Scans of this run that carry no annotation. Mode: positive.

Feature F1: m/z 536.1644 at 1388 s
# up to 4%
184.0735 355.0697
# 4 to 15%
147.0655 167.0552 221.0839 223.0631 225.0429 239.0946 326.9658 341.0178 359.0280
# 15 to 50%
344.9760 415.0362
# over 50%
149.0447 281.0510 299.0616

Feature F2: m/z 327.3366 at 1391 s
# up to 4%
233.0357
# 15 to 50%
174.9917
# over 50%
98.9841

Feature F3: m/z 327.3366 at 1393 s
# up to 4%
291.2614 310.3704
# 4 to 15%
175.0101 252.0090 253.2923 267.2537 285.1518
# 15 to 50%
309.2793
# over 50%
250.9892

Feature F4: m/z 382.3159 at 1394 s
# up to 4%
319.3043
# 4 to 15%
346.4133 365.3261
# 15 to 50%
337.2411 364.2887
# over 50%
103.0270 175.0391

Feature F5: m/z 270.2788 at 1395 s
# up to 4%
126.1684 163.2113 172.1698 212.0888
# 4 to 15%
137.0996 184.0906 207.0677 216.2012 228.1452 234.2607 235.2189 254.0606
# 15 to 50%
158.1572 253.2193
# over 50%
252.2733

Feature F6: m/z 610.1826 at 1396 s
# 4 to 15%
184.0728 239.0944 266.9983 344.9760 400.9835 415.0357 418.9945
# 15 to 50%
149.0446 221.0837 281.0505 285.0091 299.0612
# over 50%
355.0692

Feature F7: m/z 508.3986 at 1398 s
# up to 4%
305.1472
# 4 to 15%
367.2946 490.3375
# 15 to 50%
307.1268 463.3308
# over 50%
445.2669

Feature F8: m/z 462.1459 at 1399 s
# up to 4%
304.3512
# 4 to 15%
399.2222 417.3174 443.3520
# 15 to 50%
444.4571
# over 50%
445.1330

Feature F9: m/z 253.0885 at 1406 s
# up to 4%
111.1082 123.0695 127.0461 212.0119
# 4 to 15%
151.1816 169.1879 179.1273 197.1311 207.1741
# 15 to 50%
193.1357 194.9745 217.1766
# over 50%
211.1104 235.1529

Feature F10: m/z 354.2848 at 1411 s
# 4 to 15%
266.9506 309.2133 336.3525
# 15 to 50%
337.2144
# over 50%
103.0733 175.0496

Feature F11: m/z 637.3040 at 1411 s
# up to 4%
184.0730
# 4 to 15%
337.0227 469.1159 637.3044
# 15 to 50%
393.0860 525.1786
# over 50%
581.2418

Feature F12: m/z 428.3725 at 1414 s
# up to 4%
130.0537 309.2111 325.2049 347.0634
# 4 to 15%
111.0079 129.0226 208.9796 267.2569 287.2220 288.2576 311.2576 341.6790 358.8914 368.3201 370.2597 410.4146 411.2776
# 15 to 50%
269.2435 270.1581 365.2652 383.2299
# over 50%
318.8758 340.9763 369.2507 428.3771

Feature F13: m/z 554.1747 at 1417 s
# up to 4%
351.1568 413.3728 451.5169 465.4449 469.1396 480.1182 493.6864 507.7907 545.8127
# 4 to 15%
327.1779 343.1966 371.1118 421.1883 437.3574 473.2115 494.3262 496.3691 508.7356 510.4256 535.5806
# 15 to 50%
491.2910 536.4503
# over 50%
509.3824 537.4299

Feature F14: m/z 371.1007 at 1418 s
# 4 to 15%
266.9986 268.9491 310.9965 329.0066
# 15 to 50%
116.9679 285.0092 355.0693
# over 50%
195.0356

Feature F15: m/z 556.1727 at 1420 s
# 4 to 15%
201.0520 255.1553 297.3217 307.3165 311.2976 353.2722 367.1714 371.1089 375.3290 395.3315 413.4597 420.2780 433.5010 449.4305 457.3204 465.5089 469.2920 474.3265 494.3311 495.4061 497.5509 521.3859 547.8754
# 15 to 50%
373.1423 381.3128 475.5044 483.3986 492.4739 496.3036 510.5380 520.3583 537.6541
# over 50%
493.4184 511.4843 538.4491 539.3940

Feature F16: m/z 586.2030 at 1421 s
# up to 4%
449.1701 522.2228 541.3478 568.4882
# 4 to 15%
225.0740 357.0886 359.1154 371.0528
# 15 to 50%
372.0985 374.0789 523.1819
# over 50%
373.0908 375.0969

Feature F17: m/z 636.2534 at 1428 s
# up to 4%
250.9299 354.2159 477.4047 533.4823 535.1784 562.4386 592.5625 599.6771
# 4 to 15%
184.0220 353.1208 451.3185 519.2211 524.5073 540.8731 561.4275 573.4789 578.3063 579.3575 580.3464 581.3415 590.3848 617.3957 619.5015
# 15 to 50%
309.3540 371.1420 618.3763
# over 50%
591.4238

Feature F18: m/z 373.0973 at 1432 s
# up to 4%
101.8846 109.1018 124.0923 134.9852 186.8744 188.9962 220.2646 287.1658 331.2755
# 4 to 15%
116.9679 187.0958 195.0351 196.0382 197.0400 266.9997 283.0489 284.2657 301.0582 313.1674 341.0356 355.2895
# 15 to 50%
119.0854 268.9953 283.2626 285.0090 286.0089
# over 50%
287.0060 357.0669

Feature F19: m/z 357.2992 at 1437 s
# up to 4%
316.1292 321.1343 340.2189 341.0567
# 4 to 15%
113.1345 114.9965 132.9989 199.1739 226.9908 266.9162 268.0642 269.9573 297.2566 312.1195
# 15 to 50%
245.1231 247.2087 268.9380
# over 50%
265.2144 283.1971 339.2654

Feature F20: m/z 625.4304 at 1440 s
# 4 to 15%
195.1215 221.1182 222.0403 313.1523 321.1555 339.3941 365.2751 393.3692 397.2296 406.4412 426.5056 430.7973 437.2529 447.4930 495.3318 543.3934 544.5150 579.4176 589.4294 590.4468 593.4711
# 15 to 50%
295.1262 296.2682 343.2665 369.1002 370.1520 407.2931 440.3260 562.4130 565.4546 567.2784 580.5010 606.7780
# over 50%
219.1180 607.5645 608.3555

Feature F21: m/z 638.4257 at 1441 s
# 4 to 15%
101.1152 129.9291 182.1282 184.0726 195.0341 219.1749 220.9747 223.8935 227.1372 254.1085 265.1814 298.7039 301.2094 311.2950 393.0880 399.1285 417.4328 472.1229 504.5723 526.1851 587.2285
# 15 to 50%
527.1857 582.2446
# over 50%
100.1121 583.2464

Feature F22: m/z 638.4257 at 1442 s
# up to 4%
195.0884 301.1907 541.5223 604.6022 622.6690
# 4 to 15%
383.2641 454.3833 525.3720 527.4192 576.5773 579.4197 581.3724 584.2816 593.7288 620.6642
# 15 to 50%
582.3547 594.5638 621.5603
# over 50%
583.3112

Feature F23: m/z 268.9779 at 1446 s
# up to 4%
95.0347 213.1342
# 4 to 15%
137.1234 209.1332 223.1888
# 15 to 50%
233.1353
# over 50%
251.1347

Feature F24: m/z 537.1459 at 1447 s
# up to 4%
225.0400 226.0420 283.0333 326.9679 356.0722
# 4 to 15%
147.0656 168.0553 221.0829 222.0836 223.0633 224.0638 239.0949 327.9651 341.0173 342.0177 359.0293 419.8500 478.8630 504.1010
# 15 to 50%
150.0434 167.0552 344.9756 345.9758 360.0279 415.0366
# over 50%
149.0446 281.0508 282.0512 299.0614 300.0616 416.0364

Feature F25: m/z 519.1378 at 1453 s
# up to 4%
195.0532 299.0875 379.3112 439.2256 460.4678 503.9186
# 4 to 15%
437.3285 445.2232 455.4544 458.7668 459.4072 461.3708 473.3763 474.3466 500.3846
# 15 to 50%
501.3979
# over 50%
280.9910 503.0577

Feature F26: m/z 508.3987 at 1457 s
# up to 4%
367.3773
# 4 to 15%
490.3724
# 15 to 50%
307.1880 463.3169
# over 50%
445.3268

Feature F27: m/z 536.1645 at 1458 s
# 4 to 15%
147.0654 167.0551 221.0839 223.0632 225.0427 239.0940 326.9656 341.0182
# 15 to 50%
344.9760 359.0283 415.0365
# over 50%
149.0447 281.0510 299.0616

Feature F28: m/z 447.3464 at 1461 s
# up to 4%
166.9173 344.1833 411.3522 432.0005
# 4 to 15%
149.0169 342.9968 366.3623 384.3574 387.1823 388.4726 389.2884 402.2726 403.2567
# 15 to 50%
99.0740 307.1584 429.3808
# over 50%
141.0275 289.1033 431.0181

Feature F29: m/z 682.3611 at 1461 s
# up to 4%
239.0839
# 4 to 15%
100.1124 184.0726 241.0618 337.0242 469.1159 525.2322
# 15 to 50%
165.0307 297.1253 393.0858 525.1719 581.3087 637.3468
# over 50%
353.1871 581.2337

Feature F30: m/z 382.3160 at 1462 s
# up to 4%
114.8787 183.9712 193.8323 236.7354 313.6995
# 4 to 15%
109.1001 123.0793 364.3253 382.3128
# over 50%
103.0753

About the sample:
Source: Mus musculus
Mass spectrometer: LTQ Orbitrap Velos Pro
Preparation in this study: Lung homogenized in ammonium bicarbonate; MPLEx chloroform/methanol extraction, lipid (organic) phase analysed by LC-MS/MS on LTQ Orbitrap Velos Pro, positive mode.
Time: 1 days
Material: lung
Method: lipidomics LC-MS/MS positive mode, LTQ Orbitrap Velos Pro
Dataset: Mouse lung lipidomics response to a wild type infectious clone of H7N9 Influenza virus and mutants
